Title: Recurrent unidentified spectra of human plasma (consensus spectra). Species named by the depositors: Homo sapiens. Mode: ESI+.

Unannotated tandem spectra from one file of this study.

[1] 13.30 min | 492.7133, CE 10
492.7132 = 999, 432.1107 = 13

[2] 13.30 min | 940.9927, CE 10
940.9923 = 999

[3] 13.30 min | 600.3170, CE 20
568.3087 = 39, 529.2977 = 83, 524.2823 = 37, 514.2625 = 46, 512.2894 = 37, 511.2875 = 158, 493.2769 = 38, 487.2590 = 201, 486.2558 = 999, 469.2287 = 140, 462.7609 = 47, 458.2609 = 72, 440.2501 = 111, 422.2401 = 43, 406.2190 = 81, 345.1770 = 59, 340.2062 = 54, 339.2027 = 398, 277.1229 = 61, 276.1192 = 710, 259.0927 = 304, 258.1444 = 44, 258.1086 = 322, 241.0822 = 38, 228.1707 = 38, 211.1444 = 51, 201.1236 = 271, 183.1495 = 81, 173.1287 = 245, 148.0607 = 614, 130.0502 = 60, 102.0553 = 37, 101.0713 = 217, 86.0968 = 83, 84.0448 = 77, 70.0655 = 153

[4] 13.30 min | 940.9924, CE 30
762.3347 = 172, 676.3052 = 177, 675.3017 = 729, 621.3744 = 245, 526.2503 = 279, 508.2884 = 314, 484.2403 = 184, 408.1879 = 175, 397.2083 = 495, 380.1931 = 405, 379.2458 = 502, 362.1831 = 142, 361.2351 = 366, 316.1141 = 293, 298.1762 = 158, 279.1013 = 243, 268.1660 = 268, 267.1092 = 763, 261.0906 = 697, 251.1507 = 324, 249.0983 = 159, 242.1867 = 247, 239.1142 = 162, 224.1759 = 200, 221.1401 = 204, 211.1446 = 431, 187.0718 = 417, 185.0924 = 188, 183.1496 = 749, 157.0974 = 135, 150.0587 = 353, 129.1027 = 773, 110.0718 = 914, 86.0970 = 435, 84.0813 = 999, 70.0657 = 701

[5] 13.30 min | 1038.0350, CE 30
680.3306 = 105, 679.3268 = 384, 657.3458 = 179, 639.3094 = 96, 566.2434 = 70, 553.2807 = 93, 552.2775 = 392, 534.2667 = 59, 526.2512 = 88, 525.2861 = 64, 524.2826 = 298, 511.2374 = 81, 440.1963 = 131, 439.1935 = 698, 421.1827 = 166, 412.2008 = 78, 411.2250 = 98, 411.1982 = 392, 393.1881 = 72, 380.1933 = 70, 368.1569 = 70, 282.1815 = 118, 267.1089 = 285, 251.1504 = 252, 249.0983 = 106, 243.1339 = 60, 239.1139 = 63, 223.1554 = 152, 221.1036 = 94, 169.0974 = 221, 164.0822 = 88, 155.0816 = 75, 136.0870 = 62, 110.0716 = 999, 102.0551 = 61, 70.0654 = 59

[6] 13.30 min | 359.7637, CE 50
337.2047 = 136, 319.1942 = 93, 276.9544 = 63, 266.9702 = 69, 266.1834 = 59, 248.9596 = 100, 224.9394 = 113, 222.9437 = 361, 220.9646 = 120, 210.1488 = 369, 209.1648 = 121, 206.9110 = 70, 204.9332 = 502, 202.9540 = 191, 194.9486 = 80, 186.9227 = 95, 182.1538 = 220, 176.9384 = 194, 162.0502 = 85, 158.9279 = 81, 128.0705 = 123, 111.0440 = 140, 100.1121 = 999, 100.0756 = 125, 95.0855 = 59, 91.0573 = 61, 84.9598 = 208, 83.0855 = 163, 82.0651 = 99, 81.0698 = 70, 80.9477 = 80, 72.0807 = 115, 67.0542 = 60, 57.0699 = 66, 56.9649 = 143, 55.0542 = 131

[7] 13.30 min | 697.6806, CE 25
697.6805 = 999, 692.6803 = 38, 692.3462 = 107, 692.0113 = 194, 691.6773 = 153, 674.3353 = 43, 674.0017 = 54, 660.6546 = 36, 660.3203 = 77, 659.9859 = 69, 654.6511 = 71, 654.3169 = 141, 653.9825 = 147, 640.6535 = 44, 640.3192 = 39, 634.6497 = 39, 615.6401 = 49, 597.6396 = 74, 597.3047 = 74, 552.2779 = 47, 511.7635 = 43, 439.1936 = 62, 411.1981 = 35, 284.1243 = 71, 267.1091 = 38, 247.1290 = 47, 173.0923 = 162, 155.0818 = 86, 145.0974 = 153, 132.1022 = 36, 129.1025 = 44, 127.0869 = 36, 110.0716 = 74, 102.0553 = 59, 100.0760 = 50, 86.0968 = 41

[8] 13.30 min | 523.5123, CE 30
511.7629 = 67, 507.2561 = 60, 506.2721 = 46, 439.1938 = 159, 421.1836 = 44, 411.1984 = 82, 380.1925 = 46, 378.1409 = 54, 368.1566 = 141, 267.1090 = 227, 251.1502 = 97, 249.0984 = 239, 247.1291 = 103, 231.0977 = 98, 223.1553 = 100, 221.1035 = 110, 203.1028 = 164, 201.1236 = 55, 184.0734 = 68, 173.0923 = 243, 156.0769 = 48, 155.0930 = 145, 155.0819 = 54, 145.0974 = 382, 132.1022 = 245, 129.1024 = 48, 127.0869 = 131, 110.0716 = 463, 110.0604 = 89, 104.1072 = 50, 102.0553 = 93, 100.0760 = 307, 87.1000 = 50, 86.0968 = 999, 83.0608 = 77, 74.0604 = 188

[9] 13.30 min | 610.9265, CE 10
610.9262 = 999, 178.2474 = 17

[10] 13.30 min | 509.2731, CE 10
509.2730 = 999, 506.7735 = 29, 506.6014 = 11, 506.4373 = 26, 506.2711 = 9, 503.4348 = 13, 503.2720 = 10, 502.1082 = 14, 501.7733 = 17, 132.1020 = 74, 86.0967 = 87

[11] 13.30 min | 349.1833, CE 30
349.1831 = 999, 263.1389 = 38, 185.0919 = 8, 175.0341 = 26, 157.0971 = 45, 135.0027 = 8, 120.0807 = 10, 70.0651 = 75

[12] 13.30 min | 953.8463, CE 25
953.8457 = 52, 940.0090 = 38, 848.7809 = 54, 848.4489 = 82, 848.1151 = 118, 847.7838 = 56, 812.1003 = 76, 811.7685 = 200, 811.4338 = 218, 811.0998 = 169, 764.4008 = 56, 763.8980 = 103, 763.3982 = 126, 429.2526 = 72, 428.2503 = 278, 410.2400 = 37, 400.2562 = 50, 355.1978 = 57, 329.1822 = 32, 317.2184 = 143, 301.1956 = 62, 300.1918 = 399, 282.1815 = 32, 266.1502 = 32, 255.1700 = 41, 229.1383 = 55, 228.1343 = 569, 211.1080 = 46, 202.1269 = 97, 201.1234 = 999, 174.1321 = 44, 173.1285 = 519, 117.1023 = 78, 101.0711 = 181, 84.0445 = 42, 72.0809 = 221

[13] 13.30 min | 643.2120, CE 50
468.1837 = 49, 467.1797 = 677, 409.1739 = 218, 379.1645 = 67, 365.1481 = 360, 335.1374 = 124, 321.1219 = 285, 303.1112 = 94, 291.1114 = 176, 277.0957 = 719, 265.0957 = 133, 259.0849 = 146, 252.0838 = 39, 251.0800 = 958, 247.0851 = 130, 237.1342 = 41, 233.0695 = 973, 231.0539 = 42, 221.0695 = 219, 209.1397 = 47, 207.0539 = 999, 203.0591 = 44, 195.1128 = 40, 195.0537 = 49, 189.0434 = 233, 181.0383 = 175, 177.0433 = 137, 163.0276 = 490, 155.0815 = 74, 137.0120 = 68, 120.0807 = 52, 119.0015 = 83, 112.0868 = 150, 98.0600 = 41, 70.0651 = 404, 56.9648 = 65

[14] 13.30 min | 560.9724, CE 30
560.9717 = 200, 554.9695 = 61, 553.8279 = 141, 553.3267 = 265, 496.7858 = 103, 493.2763 = 94, 461.2674 = 100, 448.1675 = 75, 341.1096 = 87, 340.2040 = 82, 319.1249 = 244, 309.1563 = 183, 282.1821 = 63, 268.1406 = 297, 251.1506 = 60, 230.0774 = 133, 204.0980 = 264, 185.1286 = 166, 173.0560 = 97, 169.0974 = 118, 157.1336 = 117, 147.0767 = 443, 141.1026 = 138, 132.1021 = 131, 129.1026 = 531, 127.0507 = 287, 115.0506 = 200, 110.0716 = 181, 102.0554 = 296, 90.0554 = 384, 87.1000 = 61, 86.0969 = 999, 84.0812 = 691, 84.0447 = 110, 70.0656 = 396, 70.0291 = 145

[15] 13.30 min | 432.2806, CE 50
232.9267 = 42, 220.9049 = 34, 210.9200 = 50, 192.9095 = 55, 176.9368 = 42, 133.0845 = 115, 102.9685 = 31, 98.9823 = 70, 89.0581 = 999, 87.0423 = 70, 84.9580 = 127, 82.9431 = 38, 80.9462 = 98, 70.0632 = 34, 56.9629 = 35

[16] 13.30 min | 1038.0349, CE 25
1038.0345 = 999, 1029.5306 = 87, 972.9863 = 73, 972.4855 = 77, 914.9729 = 72, 887.9713 = 98, 887.4707 = 106, 850.9529 = 83, 850.4524 = 108, 807.4250 = 83, 785.4373 = 66, 740.3579 = 65, 722.3462 = 111, 680.3300 = 230, 679.3266 = 851, 658.3472 = 177, 657.3454 = 481, 639.3086 = 220, 582.2740 = 81, 553.2824 = 209, 552.2777 = 853, 534.2663 = 73, 526.2511 = 121, 525.2846 = 71, 524.2822 = 421, 511.2380 = 157, 440.1975 = 141, 439.1935 = 922, 421.1829 = 173, 411.2249 = 108, 411.1985 = 310, 282.1818 = 72, 267.1094 = 178, 251.1506 = 142, 169.0974 = 83, 110.0718 = 447

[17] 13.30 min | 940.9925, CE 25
940.9928 = 480, 866.9663 = 176, 866.4681 = 196, 820.9041 = 183, 802.4477 = 172, 801.9436 = 167, 762.3349 = 313, 749.4301 = 147, 708.9132 = 204, 676.3052 = 294, 675.3012 = 999, 622.3749 = 112, 621.3726 = 348, 526.2491 = 186, 508.2877 = 433, 484.2409 = 137, 408.1878 = 131, 397.2085 = 252, 380.1933 = 213, 379.2455 = 628, 361.2344 = 229, 316.1142 = 186, 279.1009 = 239, 267.1089 = 357, 261.0907 = 372, 251.1508 = 146, 242.1866 = 186, 211.1449 = 176, 187.0718 = 149, 183.1497 = 178, 150.0589 = 147, 129.1028 = 383, 110.0718 = 246, 86.0969 = 118, 84.0814 = 331, 70.0658 = 151

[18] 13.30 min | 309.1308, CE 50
263.9053 = 544, 258.9374 = 89, 218.9049 = 50, 211.9215 = 59, 210.9215 = 49, 193.9189 = 134, 192.9108 = 61, 183.9337 = 41, 179.9018 = 43, 178.2265 = 65, 175.9079 = 208, 165.9237 = 201, 157.8970 = 53, 147.9130 = 170, 134.0122 = 45, 129.9024 = 152, 120.9809 = 170, 116.0016 = 61, 115.8650 = 106, 113.9633 = 49, 111.8918 = 67, 102.9703 = 262, 95.0852 = 45, 91.0541 = 44, 84.9597 = 999, 84.0443 = 44, 80.9476 = 79, 69.0697 = 41, 67.0541 = 67, 56.9648 = 447, 55.9342 = 62, 55.0541 = 47, 51.9398 = 41

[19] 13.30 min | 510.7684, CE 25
487.8109 = 298, 469.8019 = 291, 465.1209 = 421, 464.7031 = 104, 463.1363 = 88, 462.1328 = 247, 447.7781 = 78, 442.8003 = 112, 441.7283 = 135, 437.7573 = 73, 430.1429 = 531, 429.7692 = 212, 428.7988 = 83, 425.7350 = 129, 424.8023 = 82, 406.7901 = 80, 388.2079 = 92, 387.7083 = 85, 382.1751 = 205, 381.8011 = 343, 379.8055 = 253, 365.0260 = 114, 363.7902 = 160, 361.7943 = 176, 338.8029 = 117, 336.8038 = 91, 285.0696 = 113, 246.0907 = 116, 219.1342 = 163, 106.0501 = 202, 104.1071 = 360, 104.0530 = 510, 86.0965 = 999, 72.0807 = 189, 60.0444 = 150, 56.0496 = 96

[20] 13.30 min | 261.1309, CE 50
261.1307 = 242, 204.9004 = 50, 193.9178 = 85, 187.1226 = 109, 175.9074 = 70, 170.0959 = 60, 165.9232 = 287, 161.8919 = 44, 160.1116 = 254, 147.9127 = 323, 143.8810 = 84, 130.9323 = 36, 129.9019 = 392, 121.0164 = 90, 120.9802 = 48, 120.0803 = 791, 114.0543 = 83, 111.8913 = 265, 106.0644 = 134, 103.0536 = 148, 103.0058 = 72, 102.9697 = 166, 94.0598 = 54, 93.0691 = 89, 93.0567 = 552, 91.0535 = 144, 86.0593 = 154, 84.9591 = 999, 84.0800 = 39, 81.0691 = 59, 79.0534 = 59, 70.0644 = 63, 68.0486 = 46, 56.9641 = 554, 55.9335 = 72, 55.0534 = 56

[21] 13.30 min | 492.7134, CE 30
492.7138 = 90, 474.4667 = 72, 436.6722 = 80, 436.1712 = 213, 427.1663 = 35, 378.6571 = 47, 360.1989 = 34, 322.1160 = 32, 317.1314 = 58, 236.2374 = 41, 214.0322 = 111, 132.1021 = 37, 129.1024 = 60, 102.0551 = 42, 87.1001 = 49, 86.0968 = 999, 84.0812 = 70, 70.0654 = 43, 69.0701 = 32

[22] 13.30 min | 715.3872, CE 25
509.9363 = 77, 509.6013 = 107, 509.2679 = 119, 483.2565 = 99, 455.7542 = 90, 428.2506 = 118, 420.2346 = 110, 412.2195 = 91, 394.2091 = 88, 384.7162 = 115, 353.2180 = 77, 325.2228 = 111, 325.1873 = 72, 300.1925 = 177, 296.1967 = 98, 266.1501 = 86, 254.1497 = 310, 228.1342 = 347, 226.1550 = 130, 202.1268 = 80, 201.1234 = 761, 200.1029 = 95, 197.1284 = 551, 185.0921 = 97, 174.1319 = 100, 173.1285 = 993, 170.1370 = 75, 169.1336 = 572, 167.0816 = 82, 157.0972 = 67, 155.0817 = 310, 127.0867 = 65, 117.1022 = 97, 101.0710 = 190, 72.0809 = 667, 70.0653 = 999

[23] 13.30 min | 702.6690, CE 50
321.0280 = 75, 293.0334 = 80, 284.1607 = 33, 282.1815 = 44, 267.1091 = 58, 251.1508 = 50, 249.0984 = 77, 240.1342 = 65, 223.1555 = 69, 221.1036 = 96, 201.1236 = 73, 199.0716 = 34, 184.0736 = 46, 183.1132 = 50, 173.1286 = 36, 169.0975 = 182, 155.1183 = 52, 143.1182 = 32, 141.1026 = 128, 136.0874 = 46, 132.1023 = 127, 129.1026 = 440, 129.0663 = 33, 110.0968 = 33, 110.0717 = 664, 102.0554 = 159, 88.0397 = 42, 87.1003 = 46, 86.0969 = 999, 84.0812 = 407, 84.0448 = 154, 83.0609 = 37, 74.0605 = 103, 70.0656 = 270, 60.0450 = 41, 56.0499 = 33

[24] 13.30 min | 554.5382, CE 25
526.2502 = 32, 247.1286 = 110, 201.1235 = 45, 173.0922 = 38, 145.0970 = 34, 132.1021 = 417, 129.1024 = 54, 102.0552 = 53, 88.0395 = 53, 87.1001 = 49, 86.0967 = 999, 85.0286 = 47

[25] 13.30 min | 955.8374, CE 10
955.8376 = 999, 178.2292 = 36

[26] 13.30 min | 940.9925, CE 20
940.9923 = 999, 932.4871 = 19, 931.9842 = 24, 878.4689 = 14, 867.4702 = 19, 866.9684 = 40, 866.4655 = 62, 821.4077 = 17, 820.9047 = 42, 820.4041 = 46, 802.4453 = 57, 801.9443 = 57, 763.3381 = 16, 762.3330 = 55, 737.4270 = 19, 709.4163 = 41, 708.9132 = 67, 676.3043 = 49, 675.3020 = 184, 622.3744 = 18, 621.3704 = 55, 526.2511 = 16, 509.2899 = 17, 508.2873 = 79, 465.1659 = 18, 397.2078 = 13, 379.2455 = 76, 316.1129 = 14, 279.1020 = 13, 267.1088 = 22, 261.0902 = 20, 242.1865 = 20, 150.0584 = 14, 129.1024 = 23, 84.0812 = 16, 80.9481 = 24

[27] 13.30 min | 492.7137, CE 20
492.7131 = 999, 484.2065 = 18, 483.7090 = 30, 475.2345 = 16, 474.4665 = 21, 470.7006 = 13, 436.6723 = 74, 436.1713 = 163, 432.1109 = 23, 427.1662 = 20, 390.0633 = 20, 378.6578 = 24, 360.1981 = 19, 317.1318 = 19, 236.2373 = 13, 214.0322 = 32, 132.1018 = 13, 129.1021 = 15, 86.0966 = 158, 84.0807 = 12, 70.0652 = 15

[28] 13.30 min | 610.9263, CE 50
470.2724 = 83, 442.2762 = 51, 324.2034 = 33, 243.1341 = 34, 228.1458 = 63, 211.1192 = 193, 176.1184 = 67, 136.0759 = 128, 132.1019 = 31, 129.1025 = 483, 115.0866 = 33, 111.0750 = 49, 110.0716 = 999, 102.0554 = 59, 93.0451 = 57, 86.0968 = 365, 85.0845 = 33, 84.0811 = 561, 84.0447 = 86, 83.0607 = 71, 74.0603 = 66, 70.0654 = 48, 56.0498 = 37

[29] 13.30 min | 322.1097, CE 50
304.1904 = 100, 277.0959 = 270, 263.1279 = 115, 251.0802 = 295, 233.0696 = 318, 226.8934 = 172, 221.9144 = 87, 221.0696 = 83, 207.0539 = 483, 205.0909 = 430, 191.1066 = 149, 189.0434 = 121, 183.0777 = 681, 181.0389 = 152, 177.0433 = 120, 174.0725 = 198, 168.0543 = 89, 163.0276 = 378, 161.0646 = 999, 159.0489 = 100, 152.0593 = 261, 151.0278 = 93, 146.0412 = 269, 141.0181 = 80, 139.0515 = 565, 137.0120 = 82, 133.0172 = 84, 126.0437 = 145, 119.0016 = 103, 85.0284 = 134, 84.9597 = 222, 73.0284 = 80, 71.0492 = 223, 70.0652 = 87, 62.9818 = 111, 56.9648 = 357

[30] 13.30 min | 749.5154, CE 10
749.5149 = 999, 591.4200 = 17, 308.1803 = 5

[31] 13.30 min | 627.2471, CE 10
627.2466 = 999, 451.2147 = 12

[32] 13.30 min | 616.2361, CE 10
616.6017 = 9, 616.2354 = 999, 615.9328 = 8, 615.7823 = 16, 615.5018 = 6, 615.2839 = 27, 615.2227 = 10

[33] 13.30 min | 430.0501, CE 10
430.0499 = 999, 412.0625 = 11, 406.9126 = 54, 388.9024 = 26, 362.9257 = 13, 351.0965 = 33, 350.0931 = 235, 235.1177 = 11, 226.9513 = 17, 191.0908 = 10, 178.2301 = 14, 177.1119 = 14, 133.0858 = 28, 103.0387 = 27, 89.0596 = 11

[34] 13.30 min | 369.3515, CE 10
369.3515 = 999, 347.0319 = 5, 329.0215 = 10, 259.2416 = 17, 243.2110 = 12, 233.2264 = 16, 219.2108 = 13, 215.1794 = 5, 189.1632 = 15, 177.1120 = 20, 175.1479 = 12, 161.1322 = 39, 147.1167 = 37, 135.1164 = 25, 133.0857 = 49, 89.0596 = 29

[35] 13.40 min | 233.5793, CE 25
228.0625 = 86, 227.0591 = 999, 223.0642 = 41, 214.9175 = 61, 210.9505 = 217, 209.0485 = 225, 204.9330 = 33, 199.0642 = 49, 192.9399 = 57, 189.0435 = 53, 184.0733 = 986, 181.0260 = 89, 171.0328 = 105, 135.1167 = 31, 124.9998 = 138, 121.1011 = 52, 120.0807 = 49, 109.1011 = 43, 104.1070 = 125, 86.0965 = 319, 84.9597 = 98, 60.0808 = 53

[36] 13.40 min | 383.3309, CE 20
383.3307 = 999, 379.0224 = 10, 365.3202 = 11, 361.0122 = 8, 360.2487 = 12, 336.8950 = 10, 318.9254 = 6, 314.9085 = 5, 253.8796 = 6, 247.2420 = 26, 175.1115 = 8, 163.1480 = 10, 135.0028 = 7, 121.0647 = 11, 120.0808 = 14, 95.0855 = 6, 81.0698 = 11, 80.9479 = 14, 70.0652 = 11

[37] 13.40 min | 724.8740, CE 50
622.8189 = 55, 601.3062 = 44, 600.8052 = 69, 285.1342 = 41, 257.1391 = 44, 201.1227 = 90, 173.1278 = 199, 169.1329 = 47, 157.0965 = 41, 155.0808 = 58, 129.1016 = 325, 120.0802 = 182, 117.1016 = 34, 115.0859 = 50, 112.0862 = 40, 110.0707 = 227, 101.0703 = 82, 84.0802 = 306, 84.0438 = 52, 72.0802 = 509, 71.0679 = 40, 70.0645 = 999, 55.0536 = 37

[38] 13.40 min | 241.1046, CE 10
241.1046 = 999, 218.0071 = 15, 200.9957 = 11, 200.9721 = 6, 200.0230 = 6, 195.1226 = 11, 177.9796 = 28, 176.9382 = 9, 159.9691 = 16, 134.0892 = 14, 133.0859 = 11, 90.0631 = 8, 89.0597 = 14

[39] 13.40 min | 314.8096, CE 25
297.2188 = 44, 268.9115 = 50, 250.9387 = 82, 250.9011 = 33, 232.9281 = 93, 135.0028 = 47, 121.0841 = 104, 120.0808 = 999, 70.0652 = 115, 60.0557 = 68

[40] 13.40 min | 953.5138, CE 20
429.2537 = 84, 428.2503 = 401, 410.2401 = 33, 400.2557 = 55, 355.1975 = 63, 317.2183 = 177, 301.1949 = 55, 300.1918 = 474, 255.1705 = 59, 229.1378 = 65, 228.1343 = 694, 211.1078 = 45, 202.1269 = 84, 201.1234 = 999, 174.1319 = 43, 173.1285 = 573, 117.1022 = 62, 101.0711 = 111, 84.0444 = 41, 72.0809 = 153
